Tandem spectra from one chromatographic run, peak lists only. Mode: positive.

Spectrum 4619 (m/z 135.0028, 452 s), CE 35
#Peak m/z	Rel. Int.
43.4638	0.637
50.7260	0.802
71.6673	0.625
73.4474	0.623
76.0755	1.000
99.1496	0.637
100.9705	0.653
102.5886	0.597
105.7271	0.628
127.7657	0.604
129.6762	0.679

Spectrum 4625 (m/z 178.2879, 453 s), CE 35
#Peak m/z	Rel. Int.
58.0546	0.435
58.0649	0.685
61.0883	0.445
91.0539	1.000
122.1634	0.439

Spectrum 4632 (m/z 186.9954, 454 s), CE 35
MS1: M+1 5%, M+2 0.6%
#Peak m/z	Rel. Int.
50.0599	0.312
62.9816	0.328
63.0646	0.242
63.0738	0.274
71.0615	0.266
104.9919	0.320
148.0341	1.000

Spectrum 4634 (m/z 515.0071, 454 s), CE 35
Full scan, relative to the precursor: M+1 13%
#Peak m/z	Rel. Int.
104.9922	1.000
186.9953	0.832
268.9983	0.987
351.0013	0.016

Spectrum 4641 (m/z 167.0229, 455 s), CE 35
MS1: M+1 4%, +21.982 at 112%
#Peak m/z	Rel. Int.
43.0177	0.016
44.0493	0.032
62.0885	0.013
62.9814	1.000
104.0573	0.015
121.0836	0.063
126.0213	0.016
126.1363	0.029
167.0223	0.047

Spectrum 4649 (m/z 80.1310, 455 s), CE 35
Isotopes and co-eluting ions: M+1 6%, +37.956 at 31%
#Peak m/z	Rel. Int.
42.0416	0.083
44.0462	0.335
46.0697	0.025
48.0744	0.038
52.9445	0.029
60.0743	0.262
61.0916	0.055
62.0884	1.000

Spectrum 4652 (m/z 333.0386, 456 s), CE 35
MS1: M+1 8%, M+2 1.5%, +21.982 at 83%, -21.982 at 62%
#Peak m/z	Rel. Int.
62.9816	0.090
167.0227	0.032
189.0046	1.000
228.9971	0.160
333.0381	0.025

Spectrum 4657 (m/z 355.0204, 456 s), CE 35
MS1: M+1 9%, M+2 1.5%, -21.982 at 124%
#Peak m/z	Rel. Int.
62.9815	0.029
189.0046	1.000
190.0082	0.014
191.0094	0.010
355.0208	0.083

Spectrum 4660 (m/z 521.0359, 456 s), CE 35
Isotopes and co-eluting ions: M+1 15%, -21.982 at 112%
#Peak m/z	Rel. Int.
128.9532	0.033
147.0805	0.011
189.0046	1.000
355.0207	0.056
521.0364	0.056

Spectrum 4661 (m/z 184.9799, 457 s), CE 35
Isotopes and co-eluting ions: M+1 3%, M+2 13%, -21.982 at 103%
#Peak m/z	Rel. Int.
62.9815	1.000
64.9957	0.365
139.0171	0.421
171.1033	0.438
177.0723	0.357
184.9787	0.630

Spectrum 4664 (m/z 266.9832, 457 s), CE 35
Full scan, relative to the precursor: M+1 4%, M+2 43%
#Peak m/z	Rel. Int.
54.9745	0.175
56.0591	0.174
62.9814	0.213
67.0419	0.156
160.9647	0.185
179.8479	0.190
180.0193	0.261
184.9791	1.000
191.0486	0.189
192.0563	0.377
239.8914	0.198

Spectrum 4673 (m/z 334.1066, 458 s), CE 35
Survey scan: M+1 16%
#Peak m/z	Rel. Int.
104.9920	0.045
128.9532	0.117
169.9856	0.062
170.1001	1.000
249.8987	0.010
318.1885	0.010

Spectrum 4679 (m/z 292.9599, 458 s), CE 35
#Peak m/z	Rel. Int.
62.9815	0.024
128.9530	1.000
170.1001	0.017

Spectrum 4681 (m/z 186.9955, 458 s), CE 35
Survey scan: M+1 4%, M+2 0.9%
#Peak m/z	Rel. Int.
104.9919	1.000

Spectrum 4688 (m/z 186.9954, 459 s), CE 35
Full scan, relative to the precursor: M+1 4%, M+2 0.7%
#Peak m/z	Rel. Int.
48.9753	0.234
50.9277	0.240
104.9919	1.000
105.9952	0.642
112.9760	0.227
114.0447	0.340
147.1031	0.268

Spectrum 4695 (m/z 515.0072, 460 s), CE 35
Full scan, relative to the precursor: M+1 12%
#Peak m/z	Rel. Int.
104.9922	1.000
186.9953	0.744
268.9984	0.862
351.0011	0.017

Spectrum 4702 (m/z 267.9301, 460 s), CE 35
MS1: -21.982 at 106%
#Peak m/z	Rel. Int.
46.8966	0.158
47.6060	0.163
49.5173	0.149
50.7251	0.134
51.5855	0.148
71.1283	0.161
73.3057	0.147
154.3797	0.146
178.2862	1.000
212.0844	0.156

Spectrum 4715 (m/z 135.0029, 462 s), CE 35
#Peak m/z	Rel. Int.
59.0727	0.643
76.0754	1.000
87.0398	0.605
101.9485	0.555

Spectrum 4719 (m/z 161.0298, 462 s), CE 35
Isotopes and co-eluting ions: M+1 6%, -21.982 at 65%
#Peak m/z	Rel. Int.
49.1208	0.126
50.7259	0.175
60.5103	0.119
62.9815	1.000
65.5485	0.110
83.2618	0.138
92.8669	0.126
131.5569	0.121
155.7012	0.129
161.0296	0.267

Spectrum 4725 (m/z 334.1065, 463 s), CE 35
#Peak m/z	Rel. Int.
62.9816	0.025
104.9920	0.121
128.9532	0.155
148.8082	0.020
169.9856	0.066
170.1001	1.000
331.7775	0.020

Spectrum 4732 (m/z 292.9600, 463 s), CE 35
#Peak m/z	Rel. Int.
57.0697	0.015
62.9815	0.024
86.0961	0.012
128.9530	1.000
162.1319	0.010
170.0998	0.022

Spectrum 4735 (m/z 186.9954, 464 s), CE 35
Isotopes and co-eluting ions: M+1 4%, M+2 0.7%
#Peak m/z	Rel. Int.
104.9919	1.000

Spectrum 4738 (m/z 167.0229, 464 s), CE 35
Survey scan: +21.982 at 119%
#Peak m/z	Rel. Int.
44.0493	0.234
55.9285	0.244
62.0884	0.266
62.9814	0.912
67.9445	0.198
104.0571	0.376
121.0838	1.000
126.1361	0.629

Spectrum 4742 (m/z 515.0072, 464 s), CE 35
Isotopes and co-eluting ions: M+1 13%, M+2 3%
#Peak m/z	Rel. Int.
104.9921	1.000
128.9533	0.020
186.9952	0.807
268.9981	0.981
351.0008	0.017

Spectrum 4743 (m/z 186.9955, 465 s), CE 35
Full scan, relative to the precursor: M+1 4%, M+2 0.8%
#Peak m/z	Rel. Int.
65.9540	0.295
67.0871	0.344
104.9919	0.943
105.9953	1.000

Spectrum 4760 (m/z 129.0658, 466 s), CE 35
#Peak m/z	Rel. Int.
100.0388	0.092
101.0705	0.041
111.0912	0.012
112.0750	0.005
129.0653	1.000

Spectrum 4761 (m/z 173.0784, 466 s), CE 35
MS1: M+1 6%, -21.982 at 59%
#Peak m/z	Rel. Int.
45.9073	0.171
49.0752	0.161
86.0961	0.635
173.0781	1.000

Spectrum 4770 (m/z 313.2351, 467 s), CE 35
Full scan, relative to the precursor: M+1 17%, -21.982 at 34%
#Peak m/z	Rel. Int.
49.0460	0.052
50.9028	0.052
57.0257	0.054
98.0002	0.054
141.1628	0.053
149.0180	0.066
223.0467	0.058
313.2344	1.000

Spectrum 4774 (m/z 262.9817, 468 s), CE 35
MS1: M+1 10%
#Peak m/z	Rel. Int.
52.9463	0.179
60.9129	0.172
62.9814	0.302
77.0666	0.146
104.9918	1.000
134.0960	0.174
149.9716	0.156
156.9813	0.176

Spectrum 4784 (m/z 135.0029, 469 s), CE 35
#Peak m/z	Rel. Int.
42.6896	0.520
44.4623	0.518
47.4645	0.460
50.7258	1.000
54.3779	0.480
56.1376	0.570
63.5038	0.473
72.5913	0.520
89.5591	0.538
89.7511	0.547
104.1946	0.587

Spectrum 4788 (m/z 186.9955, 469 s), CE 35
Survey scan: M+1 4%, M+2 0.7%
#Peak m/z	Rel. Int.
58.0649	0.017
104.9920	1.000

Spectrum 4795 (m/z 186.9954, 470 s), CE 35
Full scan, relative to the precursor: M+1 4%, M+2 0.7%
#Peak m/z	Rel. Int.
40.9439	0.309
46.0740	0.363
103.0130	0.577
104.9920	1.000
105.9956	0.738
158.2012	0.325

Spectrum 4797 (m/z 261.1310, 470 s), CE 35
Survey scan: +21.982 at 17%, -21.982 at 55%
#Peak m/z	Rel. Int.
52.9727	0.325
72.0486	0.249
85.0463	0.233
96.9218	0.281
101.0009	0.232
155.0136	0.250
176.1070	0.377
216.2123	0.277
249.8123	0.234
261.1298	1.000

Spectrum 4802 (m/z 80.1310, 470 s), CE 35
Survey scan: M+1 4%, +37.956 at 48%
#Peak m/z	Rel. Int.
42.0416	0.073
44.0462	0.382
48.0744	0.083
58.0698	0.046
60.0743	0.262
61.0917	0.093
62.0884	1.000

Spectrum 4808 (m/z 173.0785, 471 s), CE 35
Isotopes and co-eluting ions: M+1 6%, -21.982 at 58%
#Peak m/z	Rel. Int.
54.9761	0.256
86.0961	0.961
118.0519	0.225
173.0781	1.000

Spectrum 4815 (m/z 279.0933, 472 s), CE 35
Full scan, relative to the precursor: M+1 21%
#Peak m/z	Rel. Int.
52.9005	0.171
53.9348	0.196
75.0387	0.199
113.9182	0.185
114.0912	0.293
123.9862	0.193
149.0967	0.208
151.9855	0.208
173.0504	0.207
213.9048	0.201
219.0565	0.797
232.9051	0.178
279.0928	1.000

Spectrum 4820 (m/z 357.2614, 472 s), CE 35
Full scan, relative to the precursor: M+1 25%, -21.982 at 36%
#Peak m/z	Rel. Int.
61.9875	0.098
62.9816	0.147
104.9922	0.113
107.9593	0.091
149.0956	0.391
189.0040	0.103
254.1066	0.145
357.2604	1.000

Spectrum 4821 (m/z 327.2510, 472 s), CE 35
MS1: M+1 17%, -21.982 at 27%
#Peak m/z	Rel. Int.
49.0090	0.107
55.0578	0.099
60.0029	0.098
66.0857	0.110
80.9476	0.273
81.9339	0.121
98.9838	0.750
104.9921	0.216
140.9765	0.120
153.0694	0.149
159.8555	0.154
168.8107	0.141
184.8885	0.139
327.2502	1.000

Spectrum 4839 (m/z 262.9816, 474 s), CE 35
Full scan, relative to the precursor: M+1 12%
#Peak m/z	Rel. Int.
62.9814	0.206
93.1241	0.242
101.9027	0.199
104.9918	1.000

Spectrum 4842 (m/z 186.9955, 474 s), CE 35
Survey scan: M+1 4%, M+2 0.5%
#Peak m/z	Rel. Int.
104.9919	1.000
105.9884	0.011
167.8224	0.010

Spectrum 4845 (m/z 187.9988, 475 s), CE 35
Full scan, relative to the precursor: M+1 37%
#Peak m/z	Rel. Int.
62.0231	0.342
66.0439	0.331
91.0518	0.338
104.9920	1.000
105.9955	0.522
156.8818	0.345

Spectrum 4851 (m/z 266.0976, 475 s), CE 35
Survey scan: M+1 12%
#Peak m/z	Rel. Int.
59.0600	0.026
104.9921	0.035
121.0648	0.023
125.0206	1.000
147.0025	0.057
149.0959	0.095
150.0994	0.024
151.1018	0.016
184.0943	0.795
227.8547	0.021
264.2448	0.020

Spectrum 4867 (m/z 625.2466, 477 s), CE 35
#Peak m/z	Rel. Int.
75.0593	0.539
128.9533	0.984
132.8944	0.495
134.0187	0.722
146.1559	0.462
184.0938	1.000
438.3033	0.549
459.6804	0.589
544.4667	0.521

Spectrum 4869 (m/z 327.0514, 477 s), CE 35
#Peak m/z	Rel. Int.
94.8871	0.011
98.9838	0.036
122.9527	0.010
134.0184	1.000
166.0836	0.016
187.9349	0.011
200.8308	0.011
213.9691	0.011
245.0480	0.018
266.1930	0.011
322.7482	0.012

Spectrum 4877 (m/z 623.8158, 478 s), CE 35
#Peak m/z	Rel. Int.
64.6646	0.251
76.6017	0.260
84.5183	0.258
85.5728	0.250
92.7591	0.280
100.6748	0.292
132.8625	0.261
137.7565	0.262
178.2858	1.000
178.2940	0.297
184.0944	0.362
342.2755	0.316

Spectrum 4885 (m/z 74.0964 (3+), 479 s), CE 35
#Peak m/z	Rel. Int.
45.1760	0.018
46.0649	0.144
50.7251	0.042
56.0493	0.079
57.3385	0.020
67.6011	0.018
74.0961	1.000
77.2333	0.018
88.5600	0.021
96.7522	0.019
116.7417	0.022
117.0554	0.024
177.8171	0.023
178.2903	0.196

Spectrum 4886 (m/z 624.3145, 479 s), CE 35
#Peak m/z	Rel. Int.
70.8989	0.845
134.0181	1.000
136.0066	0.780
166.1666	0.812
180.8814	0.696
271.0289	0.952
272.8182	0.703
320.6613	0.860
523.8169	0.829

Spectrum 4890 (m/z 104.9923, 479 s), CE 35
#Peak m/z	Rel. Int.
44.0494	0.370
45.0333	0.585
58.0649	0.983
60.0805	1.000
64.0155	0.920
70.9570	0.293
77.0384	0.369
95.0489	0.415

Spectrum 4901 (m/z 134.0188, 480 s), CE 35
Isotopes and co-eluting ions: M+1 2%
#Peak m/z	Rel. Int.
43.0289	0.286
44.0493	1.000
45.0527	0.226
92.0588	0.386

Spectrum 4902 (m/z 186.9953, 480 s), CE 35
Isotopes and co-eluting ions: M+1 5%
#Peak m/z	Rel. Int.
61.9929	0.049
64.9345	0.048
104.9919	1.000
131.0877	0.057

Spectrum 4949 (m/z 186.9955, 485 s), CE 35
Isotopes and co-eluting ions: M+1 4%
#Peak m/z	Rel. Int.
55.0540	0.030
104.9919	1.000
107.0512	0.025
120.8549	0.024
158.0179	0.026
164.8419	0.024

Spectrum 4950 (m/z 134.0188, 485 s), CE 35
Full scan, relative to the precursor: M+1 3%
#Peak m/z	Rel. Int.
43.0568	0.453
44.0494	1.000
49.9502	0.432
61.8893	0.466

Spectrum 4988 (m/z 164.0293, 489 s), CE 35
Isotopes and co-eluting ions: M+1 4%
#Peak m/z	Rel. Int.
43.0177	0.025
60.0806	0.034
62.9815	1.000
96.0139	0.011
105.0429	0.019
120.0028	0.157
139.1288	0.011
141.0541	0.010
164.0290	0.068

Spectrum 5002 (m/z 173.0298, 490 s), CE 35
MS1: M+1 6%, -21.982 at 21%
#Peak m/z	Rel. Int.
55.0176	0.087
57.0605	0.085
62.9816	0.074
81.0697	0.088
86.0600	0.096
86.0962	0.173
112.8794	0.085
173.0293	1.000

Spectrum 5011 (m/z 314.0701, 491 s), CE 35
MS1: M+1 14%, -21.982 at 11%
#Peak m/z	Rel. Int.
120.0027	0.015
164.0292	0.042
173.0296	1.000

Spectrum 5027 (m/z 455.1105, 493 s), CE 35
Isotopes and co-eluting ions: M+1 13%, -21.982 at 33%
#Peak m/z	Rel. Int.
62.9815	0.019
120.0028	0.039
164.0289	0.178
173.0293	1.000
314.0695	0.088
455.1095	0.014

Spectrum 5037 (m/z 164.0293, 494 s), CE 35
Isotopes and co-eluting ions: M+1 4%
#Peak m/z	Rel. Int.
60.0807	0.014
62.9814	1.000
120.0028	0.164
164.0288	0.053

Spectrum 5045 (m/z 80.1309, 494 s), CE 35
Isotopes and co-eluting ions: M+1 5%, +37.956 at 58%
#Peak m/z	Rel. Int.
42.0416	0.086
44.0462	0.353
48.0744	0.060
60.0743	0.244
60.0758	0.056
61.0917	0.060
62.0884	1.000

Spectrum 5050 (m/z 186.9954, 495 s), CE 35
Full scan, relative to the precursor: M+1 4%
#Peak m/z	Rel. Int.
45.7432	0.063
50.4001	0.064
50.7253	0.111
51.2584	0.059
55.8585	0.064
59.6519	0.061
60.0357	0.068
70.0649	0.150
71.2251	0.061
87.4189	0.065
102.8262	0.065
104.9918	1.000
155.3459	0.059
178.2904	0.156

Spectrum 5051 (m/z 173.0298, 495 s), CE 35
#Peak m/z	Rel. Int.
67.0538	0.453
69.9709	0.354
86.0961	1.000
97.0761	0.339
98.9838	0.488
110.8809	0.397
118.0438	0.357
169.9942	0.418
173.0292	0.818

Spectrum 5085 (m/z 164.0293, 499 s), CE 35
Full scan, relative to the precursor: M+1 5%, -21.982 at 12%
#Peak m/z	Rel. Int.
43.0178	0.032
45.0333	0.035
60.0805	0.062
62.9814	1.000
74.0235	0.033
82.0648	0.039
88.0693	0.024
105.0429	0.034
120.0027	0.193
164.0286	0.078

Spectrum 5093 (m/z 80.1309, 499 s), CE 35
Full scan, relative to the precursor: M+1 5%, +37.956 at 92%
#Peak m/z	Rel. Int.
42.0416	0.116
44.0462	0.310
50.9844	0.056
60.0743	0.334
61.0917	0.074
62.0884	1.000
66.9593	0.061
71.9270	0.061

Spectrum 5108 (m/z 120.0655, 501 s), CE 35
#Peak m/z	Rel. Int.
104.7594	0.019
107.8150	0.023
112.9364	0.023
120.0650	1.000

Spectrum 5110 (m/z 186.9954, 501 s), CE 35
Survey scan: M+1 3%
#Peak m/z	Rel. Int.
41.3163	0.081
45.8318	0.087
47.2716	0.080
50.7253	0.128
81.8420	0.080
84.4166	0.088
90.9657	0.085
94.6227	0.079
104.9919	1.000
116.4800	0.079
118.3860	0.104
118.6957	0.079
146.5701	0.079
178.2919	0.347

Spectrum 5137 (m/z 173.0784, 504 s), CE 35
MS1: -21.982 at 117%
#Peak m/z	Rel. Int.
44.0494	0.358
49.9168	0.284
86.0961	1.000
147.0123	0.276
173.0777	0.928

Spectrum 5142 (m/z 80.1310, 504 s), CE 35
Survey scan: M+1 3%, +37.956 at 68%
#Peak m/z	Rel. Int.
42.0416	0.095
44.0462	0.366
44.9143	0.055
60.0743	0.243
61.0918	0.061
62.0884	1.000
69.0303	0.051

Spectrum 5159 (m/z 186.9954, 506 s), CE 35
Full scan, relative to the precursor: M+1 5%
#Peak m/z	Rel. Int.
41.6611	0.081
42.6559	0.081
45.5262	0.081
47.7793	0.074
50.7252	0.085
57.5272	0.086
80.3087	0.074
82.0648	0.140
89.3546	0.068
94.2785	0.076
104.9920	1.000
113.6870	0.076
128.2258	0.073
178.2882	0.325

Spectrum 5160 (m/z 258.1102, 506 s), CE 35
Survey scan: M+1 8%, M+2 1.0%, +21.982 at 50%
#Peak m/z	Rel. Int.
45.0333	0.015
60.0805	0.069
71.0726	0.017
86.0961	0.189
98.9838	0.027
104.1066	1.000
124.9994	0.204
184.0729	0.036
258.1095	0.023

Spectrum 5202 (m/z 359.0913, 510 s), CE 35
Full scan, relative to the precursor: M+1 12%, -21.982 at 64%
#Peak m/z	Rel. Int.
173.0296	0.053
191.0402	1.000
359.0919	0.013

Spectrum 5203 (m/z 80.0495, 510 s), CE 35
#Peak m/z	Rel. Int.
44.0462	0.351
60.0743	0.243
61.0917	0.117
62.0884	1.000
80.0492	0.154

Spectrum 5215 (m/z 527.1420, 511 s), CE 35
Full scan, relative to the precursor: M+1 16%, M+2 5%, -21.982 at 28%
#Peak m/z	Rel. Int.
173.0296	0.022
191.0403	1.000
213.0223	0.015
359.0912	0.157
381.0731	0.021
527.1417	0.029

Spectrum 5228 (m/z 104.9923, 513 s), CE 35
#Peak m/z	Rel. Int.
44.0495	0.744
45.0335	0.334
55.0253	0.325
58.0650	1.000
60.0806	0.786
64.0157	0.560
77.0384	0.311
87.0549	0.335
95.0492	0.494

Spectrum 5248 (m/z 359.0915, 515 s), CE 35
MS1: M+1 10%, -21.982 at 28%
#Peak m/z	Rel. Int.
62.9815	0.014
150.0134	0.015
173.0296	0.059
191.0402	1.000
359.0922	0.011

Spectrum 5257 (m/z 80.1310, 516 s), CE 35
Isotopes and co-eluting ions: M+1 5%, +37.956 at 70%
#Peak m/z	Rel. Int.
42.0416	0.088
44.0462	0.296
48.0744	0.068
55.0317	0.057
58.0695	0.048
60.0708	0.050
60.0744	0.309
61.0918	0.056
62.0884	1.000

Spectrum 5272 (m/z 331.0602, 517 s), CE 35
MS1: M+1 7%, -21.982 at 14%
#Peak m/z	Rel. Int.
62.9817	0.013
98.9840	0.012
117.9872	0.021
141.9875	0.010
159.0139	0.067
159.9979	0.162
177.0246	1.000

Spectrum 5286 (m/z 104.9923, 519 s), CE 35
#Peak m/z	Rel. Int.
44.0493	0.670
45.0333	0.519
58.0649	0.627
60.0805	1.000
64.0157	0.345
95.0487	0.354

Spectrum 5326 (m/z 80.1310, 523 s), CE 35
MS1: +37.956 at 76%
#Peak m/z	Rel. Int.
42.0417	0.080
44.0463	0.237
58.0696	0.082
60.0744	0.179
61.0917	0.085
62.0886	1.000

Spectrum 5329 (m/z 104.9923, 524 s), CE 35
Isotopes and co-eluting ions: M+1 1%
#Peak m/z	Rel. Int.
44.0493	1.000
45.0333	0.576
57.9748	0.282
58.0650	0.735
60.0805	0.923
64.0155	0.787
66.9496	0.313
69.8946	0.307
95.0488	0.942

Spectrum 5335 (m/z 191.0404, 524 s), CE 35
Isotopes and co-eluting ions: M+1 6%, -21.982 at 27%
#Peak m/z	Rel. Int.
45.0334	0.405
49.0335	0.351
62.9815	0.725
191.0401	1.000

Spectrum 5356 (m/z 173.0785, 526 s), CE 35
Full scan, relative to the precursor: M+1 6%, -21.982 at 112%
#Peak m/z	Rel. Int.
44.0494	0.339
66.0111	0.342
86.0961	1.000
95.0603	0.386
112.0290	0.339
173.0782	0.972

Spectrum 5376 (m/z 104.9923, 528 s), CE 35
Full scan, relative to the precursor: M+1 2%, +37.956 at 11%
#Peak m/z	Rel. Int.
44.0493	1.000
45.0334	0.621
58.0649	0.433
60.0805	0.695
64.0156	0.384
95.0488	0.316

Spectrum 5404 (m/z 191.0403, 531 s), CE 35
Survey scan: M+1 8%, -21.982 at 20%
#Peak m/z	Rel. Int.
45.0333	0.428
103.0127	1.000
135.0439	0.490
162.9499	0.371
173.0553	0.416
183.9916	0.384
191.0395	0.849

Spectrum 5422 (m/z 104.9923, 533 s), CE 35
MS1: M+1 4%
#Peak m/z	Rel. Int.
40.9049	0.330
44.0494	0.822
51.0228	0.496
58.0649	0.574
60.0806	0.751
64.0155	0.556
77.0384	0.499
79.0541	0.384
95.0489	1.000

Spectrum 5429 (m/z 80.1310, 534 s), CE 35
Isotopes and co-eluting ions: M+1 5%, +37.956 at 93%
#Peak m/z	Rel. Int.
42.0416	0.122
44.0462	0.302
54.0352	0.055
57.9101	0.051
60.0743	0.223
61.0917	0.060
62.0884	1.000
70.8907	0.062

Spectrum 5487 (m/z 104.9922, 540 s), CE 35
#Peak m/z	Rel. Int.
44.0493	0.636
45.0334	0.499
60.0805	0.846
77.0382	0.460
88.9735	0.471
95.0490	1.000
97.9824	0.392
102.0829	0.397

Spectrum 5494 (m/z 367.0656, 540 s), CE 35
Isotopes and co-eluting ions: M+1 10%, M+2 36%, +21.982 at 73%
#Peak m/z	Rel. Int.
83.0602	0.036
156.9904	0.079
159.0060	0.036
165.9908	0.138
168.0064	1.000
168.9905	0.186
184.0016	0.046
186.0171	0.073
196.0126	0.111
209.0327	0.037
262.0595	0.040
277.0705	0.030
323.0762	0.035
367.0666	0.041

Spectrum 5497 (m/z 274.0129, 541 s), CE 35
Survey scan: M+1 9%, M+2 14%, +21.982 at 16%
#Peak m/z	Rel. Int.
83.0601	0.363
131.9749	0.061
140.9754	0.067
143.9750	0.039
158.9859	0.268
161.0015	0.077
167.9863	0.223
170.0019	1.000
170.9859	0.421
180.9816	0.039
185.9969	0.050
188.0126	0.039
198.0081	0.090
274.0131	0.067

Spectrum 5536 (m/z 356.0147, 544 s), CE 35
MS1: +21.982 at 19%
#Peak m/z	Rel. Int.
52.8982	0.315
132.0651	0.740
143.0813	0.607
160.0600	1.000
161.0637	0.353
201.0870	0.396
223.9300	0.377
240.0570	0.335
248.0963	0.356
253.1040	0.571

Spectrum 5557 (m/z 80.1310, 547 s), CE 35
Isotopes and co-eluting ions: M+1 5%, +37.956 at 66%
#Peak m/z	Rel. Int.
44.0462	0.320
60.0743	0.285
61.0917	0.115
62.0884	1.000
67.0695	0.050
69.9436	0.051

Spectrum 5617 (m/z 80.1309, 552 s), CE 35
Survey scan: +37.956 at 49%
#Peak m/z	Rel. Int.
44.0462	0.365
60.0743	0.342
61.0917	0.095
62.0884	1.000

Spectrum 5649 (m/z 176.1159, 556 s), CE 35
#Peak m/z	Rel. Int.
43.0290	0.025
60.0554	0.388
61.0524	0.071
61.0587	0.077
70.0648	0.803
71.0682	1.000
72.0524	0.020
72.0804	0.027
73.0838	0.022
116.0703	0.044
117.0735	0.109
131.1004	0.049
148.8595	0.016
159.0957	0.018

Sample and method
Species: Homo sapiens
Instrument: Thermo Orbitrap Fusion Lumos Tribrid
Study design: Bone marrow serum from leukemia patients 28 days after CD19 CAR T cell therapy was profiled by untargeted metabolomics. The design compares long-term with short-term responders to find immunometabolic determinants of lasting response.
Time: day 28 after CAR T infusion
Material: bone marrow serum
Clinical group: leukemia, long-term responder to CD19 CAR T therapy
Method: HILIC positive
Treatment: CD19 CAR T cell therapy
Study: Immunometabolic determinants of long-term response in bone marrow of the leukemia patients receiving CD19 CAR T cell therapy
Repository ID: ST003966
